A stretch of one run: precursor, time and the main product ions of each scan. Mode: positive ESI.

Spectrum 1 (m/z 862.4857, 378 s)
mz <- c(367.1938, 628.5324, 677.5590, 759.4227, 802.4650, 862.4763)
intensity <- c(16, 6, 4, 47, 100, 6)

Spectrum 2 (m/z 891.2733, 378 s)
mz <- c(59.0635, 184.0735, 832.5838, 833.5889, 891.2754)
intensity <- c(5, 11, 100, 28, 76)

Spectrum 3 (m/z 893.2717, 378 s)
mz <- c(59.0631, 184.0733, 185.0744, 833.5930, 834.5938, 835.6122, 893.2797)
intensity <- c(7, 8, 3, 6, 53, 10, 100)

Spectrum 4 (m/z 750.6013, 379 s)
mz <- c(184.0710, 359.2587, 361.2723, 362.2718, 362.3094, 363.2776, 364.2593, 369.7935, 388.2725, 389.2664, 390.2838, 577.5065, 609.5054, 609.5338, 692.5128, 692.5630, 732.4960, 750.5927)
intensity <- c(31, 3, 4, 17, 2, 7, 6, 2, 7, 4, 4, 11, 14, 5, 5, 33, 6, 100)

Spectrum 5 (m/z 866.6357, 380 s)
mz <- c(184.0733, 808.5835, 866.6345)
intensity <- c(11, 100, 16)

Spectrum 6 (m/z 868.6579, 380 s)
mz <- c(184.0734, 809.5859, 810.5905)
intensity <- c(10, 14, 100)

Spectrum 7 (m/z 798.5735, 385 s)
mz <- c(184.0734, 313.2701, 362.2736, 363.2810, 385.2752, 414.2761, 544.3347, 599.5045, 613.5367, 613.5588, 657.5254, 738.5389, 740.5191, 758.5860, 784.5740, 784.5984, 798.5676)
intensity <- c(6, 2, 2, 2, 8, 3, 2, 38, 2, 5, 3, 4, 33, 3, 3, 3, 100)

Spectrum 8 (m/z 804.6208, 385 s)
mz <- c(184.0738, 649.5205, 746.5681, 804.6146)
intensity <- c(15, 5, 100, 31)

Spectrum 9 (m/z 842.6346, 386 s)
mz <- c(184.0737, 784.5836, 842.6363)
intensity <- c(12, 100, 16)

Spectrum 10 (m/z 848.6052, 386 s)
mz <- c(184.0731, 649.5182, 790.5695, 848.5955)
intensity <- c(14, 30, 100, 64)

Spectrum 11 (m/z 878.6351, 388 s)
mz <- c(184.0730, 579.5325, 820.5840, 878.6291)
intensity <- c(13, 6, 100, 21)

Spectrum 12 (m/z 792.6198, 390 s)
mz <- c(184.0733, 651.5283, 734.5658)
intensity <- c(18, 5, 100)

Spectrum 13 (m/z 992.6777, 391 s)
mz <- c(184.0728, 725.5494, 734.5728, 735.5695, 736.5604, 934.6274, 992.6649)
intensity <- c(8, 5, 22, 9, 4, 100, 11)

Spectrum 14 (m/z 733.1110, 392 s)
mz <- c(184.0730, 185.0762)
intensity <- c(100, 16)

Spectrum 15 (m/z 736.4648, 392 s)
mz <- c(124.9996, 184.0730, 185.0758, 186.0776)
intensity <- c(5, 100, 28, 10)

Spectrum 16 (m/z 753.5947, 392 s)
mz <- c(184.0706, 419.2503, 478.2560, 478.2888, 478.3316, 479.3296, 497.3027, 551.4997, 570.5198, 625.4230, 694.5062, 713.4468, 734.5692, 735.5419, 735.5778, 751.1444)
intensity <- c(5, 5, 7, 5, 100, 7, 8, 23, 44, 25, 64, 17, 24, 7, 14, 7)

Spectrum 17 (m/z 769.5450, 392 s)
mz <- c(184.0719, 579.5339, 580.5367, 626.5194, 628.5255, 752.5417)
intensity <- c(8, 15, 100, 8, 24, 7)

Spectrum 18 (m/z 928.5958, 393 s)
mz <- c(184.0721, 734.5659, 928.5949)
intensity <- c(11, 100, 20)

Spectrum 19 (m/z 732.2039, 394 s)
mz <- c(184.0734)
intensity <- c(100)

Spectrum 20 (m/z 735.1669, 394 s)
mz <- c(86.0982, 125.0003, 184.0736, 185.0754, 732.2114)
intensity <- c(4, 10, 100, 4, 5)

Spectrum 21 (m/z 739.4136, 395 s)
mz <- c(127.0058, 184.0723, 185.0782, 186.0768, 187.0818, 552.5057)
intensity <- c(6, 100, 58, 93, 17, 47)

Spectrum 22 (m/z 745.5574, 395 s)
mz <- c(184.0731, 551.5023, 573.4825, 604.5269, 697.4727, 734.5685, 735.5696, 736.5734)
intensity <- c(25, 5, 7, 5, 12, 100, 6, 8)

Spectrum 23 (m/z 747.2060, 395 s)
mz <- c(146.9796, 184.0733, 185.0765, 364.2629, 385.2649, 479.3346, 551.4997, 573.4726, 574.4895, 575.4896, 697.4733, 698.4836, 699.4728, 700.4731, 734.5664, 735.5691, 736.5801, 737.5789)
intensity <- c(9, 62, 10, 9, 6, 7, 10, 6, 14, 5, 8, 10, 20, 8, 70, 100, 62, 36)

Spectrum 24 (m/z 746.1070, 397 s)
mz <- c(146.9831, 184.0733, 185.0776, 549.5469, 573.4880, 574.4876, 604.5291, 697.4780, 698.4589, 698.4899, 727.5927, 734.5656, 735.5717)
intensity <- c(5, 64, 7, 4, 13, 8, 9, 20, 4, 8, 15, 100, 72)

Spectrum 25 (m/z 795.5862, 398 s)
mz <- c(184.0733, 579.5323, 606.5526, 761.5937, 778.5570)
intensity <- c(13, 100, 5, 5, 14)

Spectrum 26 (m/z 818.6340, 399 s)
mz <- c(184.0739, 760.5842, 818.6365)
intensity <- c(14, 100, 13)

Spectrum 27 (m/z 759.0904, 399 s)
mz <- c(184.0737, 185.0776, 756.5441)
intensity <- c(100, 11, 6)

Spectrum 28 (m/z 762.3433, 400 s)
mz <- c(125.0002, 184.0735, 185.0763)
intensity <- c(5, 100, 21)

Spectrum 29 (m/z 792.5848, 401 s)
mz <- c(184.0746, 607.5544, 651.5299, 734.5710)
intensity <- c(7, 8, 100, 16)

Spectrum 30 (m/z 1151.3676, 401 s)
mz <- c(184.0716, 723.4914, 760.5819, 761.5905, 782.5634, 783.5663, 1151.3579)
intensity <- c(6, 5, 75, 7, 100, 4, 22)

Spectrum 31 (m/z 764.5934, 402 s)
mz <- c(184.0729, 185.0758, 186.0779, 187.0815, 579.5322, 623.5034, 764.5955)
intensity <- c(13, 6, 6, 2, 14, 5, 100)

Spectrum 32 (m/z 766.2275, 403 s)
mz <- c(86.0989, 184.0724, 185.0751, 186.0773, 186.0941, 187.0849, 341.3118, 580.5251, 580.5403, 581.5440, 625.4808, 625.5134, 735.5836, 763.1381)
intensity <- c(7, 43, 11, 26, 6, 5, 11, 17, 73, 30, 4, 100, 7, 10)

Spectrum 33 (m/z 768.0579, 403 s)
mz <- c(184.0738, 341.3012, 480.3003, 526.2930, 625.5104, 626.5224, 627.5285)
intensity <- c(36, 9, 4, 13, 14, 100, 84)

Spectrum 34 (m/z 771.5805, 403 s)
mz <- c(146.9819, 184.0728, 185.0799, 186.0747, 528.2893, 577.5348, 599.5088, 628.5370, 630.5419, 712.5082, 723.5117, 760.5385, 760.5848, 761.5989, 762.5967, 763.5903, 771.5880)
intensity <- c(2, 22, 4, 2, 2, 5, 6, 8, 17, 5, 6, 2, 48, 2, 3, 2, 100)

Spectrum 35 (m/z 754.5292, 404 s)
mz <- c(327.2861, 389.2953, 611.5251, 613.5149)
intensity <- c(11, 7, 4, 100)

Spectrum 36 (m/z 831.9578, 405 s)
mz <- c(125.0003, 184.0720, 186.8013, 505.3372, 506.3815, 522.3580, 664.4924, 786.6024, 810.5480, 810.5863, 810.6356, 811.5775, 811.6030, 811.6285)
intensity <- c(8, 100, 5, 5, 10, 8, 12, 94, 6, 71, 13, 34, 8, 13)

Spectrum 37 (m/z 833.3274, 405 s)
mz <- c(184.0726, 625.5050, 625.5369, 626.5131, 673.5051, 673.5289, 674.5091, 787.5911, 788.5955, 797.4758, 797.4996, 798.5163, 798.5364, 808.5870, 809.5666, 809.5931, 812.5905)
intensity <- c(79, 6, 9, 31, 13, 10, 6, 35, 7, 14, 9, 24, 7, 100, 7, 74, 7)

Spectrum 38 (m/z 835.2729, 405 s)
mz <- c(124.9993, 184.0725, 185.0752, 831.9129)
intensity <- c(7, 100, 6, 5)

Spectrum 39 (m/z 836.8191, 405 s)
mz <- c(124.9992, 184.0724, 185.0753, 186.0771, 651.5317, 833.9148)
intensity <- c(6, 100, 48, 21, 12, 16)

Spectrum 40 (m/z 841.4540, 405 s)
mz <- c(655.5714, 656.5688, 782.5296)
intensity <- c(24, 100, 7)

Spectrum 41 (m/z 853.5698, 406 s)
mz <- c(184.0739, 367.1961, 447.2805, 506.3560, 550.2859, 550.3330, 651.5244, 668.3069, 711.4393, 813.4850, 834.5997, 835.5926, 836.6226, 837.6026, 838.6200, 850.8394, 853.5723)
intensity <- c(3, 1, 1, 11, 3, 17, 6, 1, 10, 2, 11, 14, 1, 3, 3, 1, 100)

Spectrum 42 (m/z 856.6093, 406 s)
mz <- c(651.5314, 673.5145, 797.5068)
intensity <- c(8, 82, 100)

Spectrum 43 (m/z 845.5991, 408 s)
mz <- c(184.0730, 786.5999, 787.6039)
intensity <- c(15, 10, 100)

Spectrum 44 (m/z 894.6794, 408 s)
mz <- c(184.0725, 835.6017, 836.6074)
intensity <- c(9, 12, 100)

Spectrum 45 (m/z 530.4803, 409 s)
mz <- c(257.2049, 257.2167, 285.2452, 299.2615, 313.2745, 389.2659, 495.4384, 530.4759)
intensity <- c(30, 13, 37, 5, 62, 11, 100, 13)

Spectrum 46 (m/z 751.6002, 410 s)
mz <- c(184.0737, 203.1788, 292.3002, 361.2737, 362.2774, 364.2623, 365.2668, 387.2904, 388.2934, 390.2761, 391.2795, 484.2798, 485.2821, 609.5236, 610.5266, 733.5349)
intensity <- c(5, 5, 4, 96, 100, 5, 4, 14, 18, 63, 58, 8, 13, 7, 88, 8)

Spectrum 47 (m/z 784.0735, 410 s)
mz <- c(146.9829, 184.0755, 185.0794, 361.2693, 390.2704, 506.3754, 577.5347, 578.5074, 600.5150, 627.5365, 649.4805, 724.4893, 757.4880)
intensity <- c(15, 100, 17, 12, 19, 14, 31, 12, 100, 8, 16, 21, 18)

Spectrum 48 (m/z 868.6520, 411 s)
mz <- c(184.0729, 810.5992, 868.6525)
intensity <- c(11, 100, 13)

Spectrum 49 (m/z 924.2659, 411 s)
mz <- c(221.0860, 266.9957, 281.0502, 285.0075, 297.0814, 299.0590, 341.0176, 355.0699, 359.0281, 371.1006, 415.0368, 429.0865, 445.1195, 503.1077, 519.1374, 810.5986, 889.2287, 924.2711)
intensity <- c(2, 3, 6, 2, 4, 2, 9, 31, 2, 26, 1, 23, 14, 4, 3, 3, 13, 100)

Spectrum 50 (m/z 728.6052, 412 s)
mz <- c(252.2687, 264.2664, 530.5248, 548.5359, 587.5438, 710.5880, 728.5992)
intensity <- c(5, 37, 14, 46, 5, 100, 31)

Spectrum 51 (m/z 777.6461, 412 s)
mz <- c(184.0727, 387.2859, 388.2919, 390.2747, 636.5380, 718.5715, 719.5710, 777.6421)
intensity <- c(32, 4, 5, 2, 6, 4, 49, 100)

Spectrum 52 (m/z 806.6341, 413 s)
mz <- c(184.0728, 651.5290, 748.5806)
intensity <- c(10, 100, 28)

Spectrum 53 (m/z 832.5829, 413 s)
mz <- c(184.0721, 649.5106, 651.5311, 773.5031, 774.5983, 832.5768)
intensity <- c(9, 14, 2, 18, 40, 100)

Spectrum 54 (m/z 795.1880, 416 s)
mz <- c(651.5327, 652.5353, 653.5408, 654.5438)
intensity <- c(8, 13, 100, 5)

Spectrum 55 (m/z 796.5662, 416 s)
mz <- c(627.5315, 652.5399, 653.5392, 654.5443, 655.5455, 737.5113, 796.5693)
intensity <- c(8, 4, 20, 16, 56, 2, 100)

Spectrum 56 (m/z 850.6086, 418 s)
mz <- c(184.0721, 185.0765, 186.0768, 651.5328, 790.5197, 792.5474, 850.6190)
intensity <- c(10, 2, 1, 14, 1, 12, 100)

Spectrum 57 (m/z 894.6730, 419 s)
mz <- c(184.0734, 753.5777, 836.6121)
intensity <- c(9, 75, 100)

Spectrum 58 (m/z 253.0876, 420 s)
mz <- c(59.0629, 116.9697, 134.9790, 195.0367, 253.0902)
intensity <- c(37, 71, 7, 100, 13)

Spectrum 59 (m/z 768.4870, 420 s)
mz <- c(341.3061, 627.5321)
intensity <- c(19, 100)

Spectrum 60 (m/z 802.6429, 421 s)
mz <- c(184.0741, 744.5887, 802.6323)
intensity <- c(14, 100, 19)

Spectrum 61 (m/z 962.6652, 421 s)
mz <- c(184.0739, 195.0370, 627.5331, 768.5562, 962.6613)
intensity <- c(9, 2, 10, 13, 100)

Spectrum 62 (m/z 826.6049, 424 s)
mz <- c(184.0730, 341.3028, 627.5320, 766.5617, 768.5493, 796.5402, 826.6049)
intensity <- c(3, 3, 50, 4, 46, 2, 100)

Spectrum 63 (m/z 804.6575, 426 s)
mz <- c(184.0732, 307.2923, 414.3133, 415.3044, 619.5769, 635.5349, 663.5745, 746.6006, 746.6553, 769.5945, 804.6659)
intensity <- c(28, 5, 7, 7, 4, 26, 83, 100, 4, 7, 21)

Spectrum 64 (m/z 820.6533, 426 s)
mz <- c(184.0733, 762.5990, 820.6488)
intensity <- c(13, 100, 17)

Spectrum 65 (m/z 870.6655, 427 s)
mz <- c(184.0726, 729.5814, 812.6121, 870.6613)
intensity <- c(14, 6, 100, 17)

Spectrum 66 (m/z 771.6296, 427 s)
mz <- c(184.0737, 762.5987, 763.6014)
intensity <- c(24, 100, 76)

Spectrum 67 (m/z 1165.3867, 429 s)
mz <- c(184.0704, 611.5879, 612.6048, 725.5093, 762.6009, 762.6426, 763.6017, 763.6404, 764.6078, 765.6118, 784.5831, 788.6183, 789.6187, 789.6384, 790.6233, 792.5528, 798.5373, 1165.3773)
intensity <- c(7, 5, 6, 15, 63, 6, 15, 7, 9, 9, 93, 8, 11, 5, 14, 7, 9, 100)

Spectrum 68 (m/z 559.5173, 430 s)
mz <- c(123.1140, 252.2692, 264.2692, 282.2800, 290.2184, 468.4121, 486.4353, 559.5218)
intensity <- c(2, 3, 22, 7, 3, 2, 23, 100)

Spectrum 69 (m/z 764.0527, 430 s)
mz <- c(184.0737, 185.0765)
intensity <- c(100, 19)

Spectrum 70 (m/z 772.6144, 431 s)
mz <- c(184.0737, 629.5472, 630.5515, 631.5551)
intensity <- c(7, 11, 17, 100)

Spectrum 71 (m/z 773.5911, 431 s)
mz <- c(184.0732, 185.0731, 593.5768, 601.5096, 630.5521, 631.5599, 632.5560, 725.5070, 725.5323, 755.6264, 762.6012, 763.5964, 764.6066, 773.5891)
intensity <- c(17, 4, 8, 7, 15, 18, 71, 13, 6, 7, 97, 7, 5, 100)

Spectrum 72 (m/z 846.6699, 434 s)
mz <- c(184.0737, 788.6135, 846.6663)
intensity <- c(12, 100, 12)

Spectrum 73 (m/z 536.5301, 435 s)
mz <- c(252.2684, 253.2769, 264.2683, 265.2726, 266.2766, 281.0517, 282.2852, 283.2865, 284.2862, 299.0612, 415.0328, 503.1178, 506.5190, 518.5168, 519.1442, 536.5322)
intensity <- c(3, 3, 22, 43, 19, 7, 3, 5, 4, 4, 2, 5, 3, 7, 4, 100)

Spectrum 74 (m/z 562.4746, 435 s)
mz <- c(159.0805, 201.0901, 517.4582, 527.4473, 562.4828)
intensity <- c(12, 19, 97, 100, 31)

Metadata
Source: Mus musculus
Genotype: db/m control
Method: positive ion mode
Material: Retina
Health: control
Study: Metabolomics Workbench ST000667 - GNPS - Diabetic Microvascular Plasma/Tissue Comparison
Keywords: Metabolomics Workbench, ST000667, MS analysis
